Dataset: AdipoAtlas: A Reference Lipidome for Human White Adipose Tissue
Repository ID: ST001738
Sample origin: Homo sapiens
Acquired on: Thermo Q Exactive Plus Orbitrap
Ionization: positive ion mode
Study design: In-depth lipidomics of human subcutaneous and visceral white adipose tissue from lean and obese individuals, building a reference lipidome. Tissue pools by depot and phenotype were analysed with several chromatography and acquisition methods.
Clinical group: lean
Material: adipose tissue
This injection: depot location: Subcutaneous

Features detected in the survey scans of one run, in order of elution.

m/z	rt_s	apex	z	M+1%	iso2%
141.000	1034	7.0e6	-	-	-
100.076	1035	3.8e6	-	-	-
214.095	1036	2.0e6	-	-	-
766.692	1036	2.2e7	1	50	14
144.982	1036	1.0e7	-	-	-
177.055	1036	1.7e6	-	-	-
141.000	1040	6.9e6	-	-	-
103.956	1040	2.7e6	-	-	-
144.982	1041	9.8e6	-	-	-
159.011	1041	1.8e6	-	-	-
125.986	1042	1.9e6	-	-	-
813.636	1043	8.5e6	1	52	-
146.980	1043	4.5e6	-	-	-
797.663	1044	1.4e7	-	-	-
149.023	1044	2.6e6	-	-	-
214.084	1044	2.3e6	-	-	-
145.017	1044	1.7e6	-	-	-
216.096	1045	1.8e6	-	-	-
100.076	1046	3.6e6	-	-	-
793.711	1047	1.8e7	-	-	-
798.666	1047	7.4e6	-	-	-
158.027	1048	2.3e7	-	-	-
103.956	1048	2.6e6	-	-	-
145.017	1050	1.6e6	-	-	-
141.000	1051	7.6e6	-	-	-
214.085	1052	1.8e6	-	-	-
141.000	1052	7.2e6	-	-	-
868.738	1052	2.8e6	-	-	-
144.982	1053	1.0e7	-	-	-
103.132	1054	1.0e7	-	-	-
125.986	1054	1.9e6	1	6	-
141.000	1055	7.3e6	-	-	-
158.027	1055	2.3e7	-	-	-
869.742	1056	1.7e6	-	-	-
159.011	1057	1.7e6	1	8	-
198.185	1058	1.3e7	-	-	-
799.669	1058	2.2e6	-	-	-
792.707	1058	3.4e7	-	-	-
100.076	1060	3.8e6	-	-	-
158.027	1061	2.4e7	-	-	-
794.714	1061	4.8e6	1	26	-
149.023	1061	2.5e6	-	-	-
214.095	1061	2.2e6	-	-	-
103.956	1061	2.8e6	-	-	-
216.085	1062	1.3e7	-	-	-
100.076	1062	3.8e6	-	-	-
159.030	1062	1.6e6	-	-	-
118.087	1063	2.3e6	-	-	-
149.023	1065	2.5e6	-	-	-
214.084	1065	2.1e6	-	-	-
125.986	1065	2.1e6	-	-	-
841.660	1066	1.9e6	-	-	-
823.678	1066	2.1e7	1	59	17
146.980	1067	4.6e6	-	-	-
818.723	1067	6.2e7	1	56	17
839.652	1068	1.3e7	1	54	-
141.000	1068	6.6e6	-	-	-
103.956	1069	2.7e6	-	-	-
214.084	1069	2.2e6	-	-	-
146.980	1070	4.8e6	-	-	-
895.757	1071	1.8e6	-	-	-
103.956	1071	2.4e6	-	-	-
141.000	1072	6.9e6	-	-	-
894.754	1075	2.7e6	-	-	-
103.132	1077	1.0e7	-	-	-
880.717	1077	1.8e6	-	-	-
215.089	1078	2.2e6	-	-	-
149.023	1079	2.7e6	-	-	-
214.085	1079	2.4e6	-	-	-
214.095	1079	1.9e6	-	-	-
146.980	1079	4.5e6	-	-	-
158.027	1080	2.3e7	-	-	-
141.000	1080	7.3e6	-	-	-
215.089	1080	2.3e6	-	-	-
844.739	1083	2.8e7	1	58	17
214.085	1083	2.2e6	-	-	-
149.023	1084	2.6e6	-	-	-
199.189	1084	2.0e6	-	-	-
141.000	1085	7.1e6	-	-	-
216.085	1086	1.3e7	-	-	-
158.027	1086	2.3e7	-	-	-
144.982	1086	1.0e7	-	-	-
145.017	1087	1.7e6	-	-	-
146.980	1088	4.9e6	-	-	-
103.956	1089	3.0e6	-	-	-
177.055	1089	1.8e6	-	-	-
226.951	1090	2.9e6	-	-	-
149.023	1090	2.6e6	-	-	-
103.956	1092	2.4e6	-	-	-
214.095	1092	2.1e6	-	-	-
159.011	1092	1.8e6	-	-	-
198.185	1093	1.4e7	-	-	-
100.076	1093	4.2e6	-	-	-
158.027	1093	2.2e7	1	7	-
214.084	1093	2.1e6	-	-	-
849.694	1094	1.4e7	1	60	19
865.668	1094	9.6e6	1	58	19
145.017	1094	1.8e6	-	-	-
100.076	1095	3.6e6	-	-	-
214.085	1095	1.7e6	-	-	-
146.980	1095	4.8e6	-	-	-
214.084	1095	2.3e6	-	-	-
158.027	1096	2.4e7	-	-	-
100.076	1097	3.8e6	-	-	-
780.707	1097	2.4e6	1	57	-
118.087	1097	2.2e6	-	-	-
159.011	1097	1.8e6	-	-	-
125.986	1097	1.9e6	-	-	-
103.956	1099	2.8e6	-	-	-
145.017	1099	1.7e6	1	6	-
146.980	1100	4.7e6	-	-	-
141.000	1102	7.3e6	-	-	-
158.027	1104	2.4e7	-	-	-
144.982	1105	9.9e6	-	-	-
806.723	1108	3.7e6	1	57	-
214.084	1108	2.2e6	-	-	-
149.023	1111	2.6e6	-	-	-
141.000	1111	6.9e6	-	-	-
103.132	1114	1.1e7	-	-	-
125.986	1114	1.9e6	-	-	-
214.095	1115	2.1e6	1	7	-
214.085	1116	2.5e6	-	-	-
125.986	1116	1.7e6	-	-	-
149.023	1117	2.8e6	-	-	-
214.084	1117	2.3e6	-	-	-
144.982	1118	1.0e7	-	-	-
159.011	1118	2.1e6	-	-	-
141.000	1119	7.2e6	-	-	-
892.687	1119	4.5e6	-	-	-
177.055	1119	1.7e6	1	15	-
199.189	1121	1.8e6	1	9	-
177.055	1122	1.6e6	-	-	-
149.023	1122	2.7e6	-	-	-
877.716	1122	2.2e6	1	23	-
891.683	1123	7.7e6	-	-	-
103.956	1123	2.8e6	-	-	-
141.000	1124	7.0e6	-	-	-
199.189	1124	1.7e6	-	-	-
149.023	1126	2.9e6	-	-	-
144.982	1126	1.0e7	-	-	-
214.095	1127	2.1e6	-	-	-
198.185	1127	1.4e7	-	-	-
141.000	1127	7.7e6	-	-	-
159.030	1127	1.8e6	-	-	-
214.084	1128	2.2e6	-	-	-
212.074	1128	2.0e6	-	-	-
868.738	1129	2.4e6	-	-	-
146.980	1131	4.7e6	-	-	-
144.982	1131	1.0e7	-	-	-
215.089	1132	2.3e6	-	-	-
837.694	1132	2.2e6	-	-	-
158.027	1133	2.4e7	-	-	-
102.130	1133	2.0e6	-	-	-
832.739	1133	4.0e6	1	60	20
226.951	1133	3.0e6	-	-	-
149.023	1134	2.8e6	-	-	-
125.986	1134	1.7e6	-	-	-
899.709	1136	2.7e6	1	61	-
214.095	1136	1.9e6	-	-	-
894.754	1137	4.9e6	1	59	-
915.683	1137	2.0e6	1	68	-
141.000	1137	7.0e6	-	-	-
199.189	1137	1.9e6	-	-	-
925.725	1139	1.8e6	-	-	-
149.023	1140	2.8e6	-	-	-
875.709	1141	1.1e7	1	62	-
158.027	1142	2.3e7	-	-	-
141.000	1142	7.1e6	-	-	-
214.085	1142	2.0e6	-	-	-
870.754	1144	2.8e7	1	60	-
141.000	1145	7.6e6	-	-	-
149.023	1146	2.6e6	-	-	-
214.085	1146	2.3e6	-	-	-
158.027	1146	2.4e7	-	-	-
896.770	1147	2.8e7	1	63	20
901.725	1147	1.1e7	1	64	23
917.699	1147	7.0e6	1	61	22
214.084	1148	2.2e6	-	-	-
125.986	1148	1.8e6	-	-	-
214.085	1148	1.8e6	-	-	-
103.956	1149	2.6e6	-	-	-
144.982	1150	9.4e6	-	-	-
149.023	1151	2.5e6	-	-	-
146.980	1151	4.6e6	-	-	-
214.095	1152	2.0e6	-	-	-
212.074	1153	1.8e6	-	-	-
773.662	1154	5.3e6	1	56	17
789.636	1154	2.6e6	1	55	12
141.000	1154	7.2e6	-	-	-
705.582	1154	3.1e6	1	49	12
214.084	1155	1.9e6	-	-	-
125.986	1155	1.7e6	-	-	-
118.087	1156	2.1e6	-	-	-
159.011	1156	1.7e6	-	-	-
683.600	1158	1.7e6	1	56	15
768.707	1158	2.2e7	1	55	14
216.085	1158	1.2e7	-	-	-
700.627	1158	8.9e6	1	47	-
149.023	1158	2.7e6	-	-	-
815.652	1159	8.7e6	1	51	14
800.681	1160	9.5e6	1	31	6
145.017	1160	1.7e6	1	7	-
159.011	1160	1.7e6	-	-	-
158.027	1161	2.2e7	-	-	-
141.000	1161	7.1e6	-	-	-
799.678	1161	1.8e7	-	-	-
844.738	1162	4.2e6	1	54	-
198.185	1162	1.2e7	-	-	-
146.980	1162	3.9e6	-	-	-
103.956	1163	2.4e6	-	-	-
158.027	1163	2.2e7	-	-	-
858.754	1163	3.9e6	-	-	-
100.076	1164	4.1e6	-	-	-
214.095	1165	1.7e6	-	-	-
216.085	1165	1.2e7	-	-	-
920.770	1165	9.9e6	1	65	-
146.980	1166	3.7e6	-	-	-
521.456	1167	1.6e6	-	-	-
849.773	1168	1.9e6	-	-	-
822.745	1169	4.8e7	-	-	-
826.697	1169	1.2e7	1	32	-
841.667	1169	1.0e7	1	53	-
946.785	1169	5.9e6	1	64	23
158.027	1170	2.2e7	-	-	-
216.085	1170	1.2e7	-	-	-
823.748	1171	9.6e6	-	-	-
100.076	1171	3.8e6	-	-	-
146.980	1171	3.6e6	1	7	-
825.694	1172	2.2e7	-	-	-
141.000	1172	6.8e6	-	-	-
214.085	1172	2.0e6	-	-	-
159.030	1172	2.0e6	-	-	-
214.095	1172	1.8e6	-	-	-
215.089	1173	1.9e6	-	-	-
859.757	1175	2.4e6	-	-	-
103.956	1177	1.8e6	-	-	-
145.017	1178	1.9e6	-	-	-
159.011	1178	1.8e6	-	-	-
144.982	1180	7.8e6	-	-	-
884.769	1180	2.5e6	-	-	-
216.085	1182	1.2e7	-	-	-
215.089	1182	1.9e6	-	-	-
100.076	1184	4.0e6	-	-	-
198.185	1185	1.2e7	-	-	-
214.095	1185	1.6e6	-	-	-
141.000	1186	6.5e6	-	-	-
216.085	1187	1.2e7	-	-	-
103.956	1187	2.1e6	-	-	-
214.085	1188	2.1e6	-	-	-
144.982	1189	7.8e6	-	-	-
158.027	1189	2.2e7	-	-	-
146.980	1189	3.8e6	1	6	-
215.089	1189	2.1e6	-	-	-
103.956	1189	2.0e6	-	-	-
149.023	1190	2.1e6	-	-	-
216.085	1191	1.1e7	-	-	-
141.000	1191	6.2e6	-	-	-
158.027	1193	2.1e7	-	-	-
198.185	1193	1.1e7	-	-	-
216.085	1194	1.2e7	-	-	-
851.709	1195	2.6e7	-	-	-
867.683	1195	1.0e7	-	-	-
214.084	1195	2.0e6	-	-	-
846.796	1195	1.7e6	1	55	-
198.185	1196	1.1e7	-	-	-
214.095	1196	1.6e6	-	-	-
868.686	1198	6.0e6	1	32	10
852.712	1198	1.6e7	1	31	7
215.089	1198	2.2e6	-	-	-
214.084	1198	1.8e6	-	-	-
125.986	1200	1.8e6	-	-	-
103.131	1201	7.8e6	-	-	-
214.085	1203	1.9e6	-	-	-
141.000	1204	6.5e6	-	-	-
872.814	1205	1.9e6	1	68	-
214.095	1205	1.7e6	-	-	-
158.027	1206	2.3e7	-	-	-
216.085	1206	1.2e7	-	-	-
103.956	1206	2.1e6	-	-	-
872.725	1207	1.6e6	-	-	-
214.084	1208	1.8e6	-	-	-
141.000	1209	6.6e6	-	-	-
144.982	1209	7.0e6	-	-	-
922.785	1211	2.4e7	1	69	23
100.076	1211	3.9e6	-	-	-
216.085	1212	1.2e7	-	-	-
870.754	1212	1.9e6	1	62	-
198.185	1213	1.2e7	-	-	-
214.095	1214	1.7e6	-	-	-
146.980	1215	3.8e6	-	-	-
103.956	1216	2.2e6	-	-	-
214.085	1216	2.1e6	-	-	-
158.027	1216	2.1e7	-	-	-
216.085	1216	1.2e7	-	-	-
948.801	1216	8.0e6	1	71	24
141.000	1216	6.6e6	-	-	-
215.089	1217	2.1e6	-	-	-
928.743	1218	1.8e6	-	-	-
198.185	1218	1.2e7	-	-	-
141.000	1219	7.1e6	-	-	-
214.084	1219	2.1e6	-	-	-
158.027	1220	2.4e7	-	-	-
144.982	1220	8.3e6	-	-	-
149.023	1220	2.3e6	-	-	-
103.956	1220	2.3e6	-	-	-
212.074	1220	2.1e6	-	-	-
927.740	1221	2.9e6	-	-	-
214.095	1221	2.0e6	-	-	-
782.723	1222	3.3e6	1	64	17
145.017	1222	1.7e6	-	-	-
149.023	1222	2.4e6	-	-	-
894.702	1224	7.4e6	1	30	8
103.132	1225	8.0e6	-	-	-
103.956	1225	2.2e6	-	-	-
141.000	1226	6.6e6	-	-	-
158.027	1226	2.2e7	-	-	-
877.725	1227	2.8e7	1	59	20
893.699	1227	1.1e7	-	-	-
808.738	1229	1.6e7	1	62	18
214.084	1230	1.7e6	-	-	-
144.982	1231	7.4e6	-	-	-
141.000	1232	6.8e6	-	-	-
215.089	1233	2.0e6	-	-	-
904.744	1233	1.2e7	-	-	-
836.760	1233	5.3e6	-	-	-
146.980	1233	3.3e6	-	-	-
100.087	1233	2.0e6	-	-	-
198.185	1235	1.1e7	-	-	-
141.000	1235	5.8e6	-	-	-
834.754	1236	3.2e7	1	55	-
903.740	1236	1.8e7	-	-	-
905.747	1236	3.8e6	1	25	-
839.709	1237	2.4e6	-	-	-
146.980	1237	3.4e6	-	-	-
214.084	1238	1.9e6	-	-	-
158.027	1238	2.2e7	-	-	-
141.000	1238	7.1e6	-	-	-
216.085	1240	1.2e7	-	-	-
214.085	1240	1.9e6	-	-	-
198.185	1241	1.2e7	-	-	-
146.980	1241	3.4e6	-	-	-
100.076	1243	4.0e6	-	-	-
214.095	1243	1.9e6	-	-	-
198.185	1244	1.2e7	-	-	-
214.085	1244	2.0e6	-	-	-
146.980	1244	3.6e6	-	-	-
125.986	1244	2.0e6	-	-	-
215.089	1245	2.2e6	-	-	-
910.785	1246	1.9e6	1	60	-
103.956	1249	2.1e6	-	-	-
214.084	1249	2.0e6	-	-	-
100.076	1250	3.9e6	-	-	-
921.721	1250	1.8e6	-	-	-
159.011	1250	2.0e6	-	-	-
103.956	1251	1.8e6	-	-	-
145.017	1251	1.8e6	-	-	-
216.085	1252	1.2e7	-	-	-
103.956	1253	2.2e6	-	-	-
159.030	1254	1.6e6	-	-	-
919.714	1254	7.8e6	1	64	-
215.089	1254	2.4e6	-	-	-
214.095	1254	2.3e6	-	-	-
141.000	1255	6.7e6	-	-	-
149.023	1256	2.6e6	-	-	-
216.085	1258	1.2e7	-	-	-
144.982	1258	8.8e6	-	-	-
146.980	1258	3.9e6	-	-	-
214.085	1258	2.4e6	-	-	-
159.030	1258	1.6e6	-	-	-
141.000	1260	6.7e6	-	-	-
158.027	1261	2.4e7	-	-	-
214.084	1261	1.8e6	-	-	-
860.770	1262	3.5e7	1	61	19
865.725	1262	5.4e6	-	-	-
896.770	1263	7.3e6	1	62	-
881.699	1263	2.4e6	1	66	-
866.728	1264	3.3e6	-	-	-
214.095	1264	1.9e6	-	-	-
215.089	1265	2.1e6	-	-	-
146.980	1265	4.0e6	-	-	-
103.956	1267	2.1e6	-	-	-
141.000	1267	7.2e6	-	-	-
216.085	1268	1.3e7	-	-	-
927.741	1268	6.8e6	1	68	-
922.785	1268	3.5e7	1	67	-
102.530	1268	1.6e6	-	-	-
948.801	1269	1.2e7	1	68	26
944.718	1269	2.4e6	-	-	-
145.017	1269	1.6e6	-	-	-
887.789	1270	1.0e7	1	33	7
198.185	1270	1.3e7	-	-	-
100.076	1270	3.9e6	-	-	-
158.027	1271	2.3e7	-	-	-
214.096	1271	1.8e6	-	-	-
886.785	1271	1.8e7	-	-	-
149.023	1271	2.6e6	-	-	-
214.084	1271	2.0e6	-	-	-
969.730	1271	1.7e6	-	-	-
943.714	1272	3.4e6	-	-	-
953.756	1272	2.8e6	1	59	24
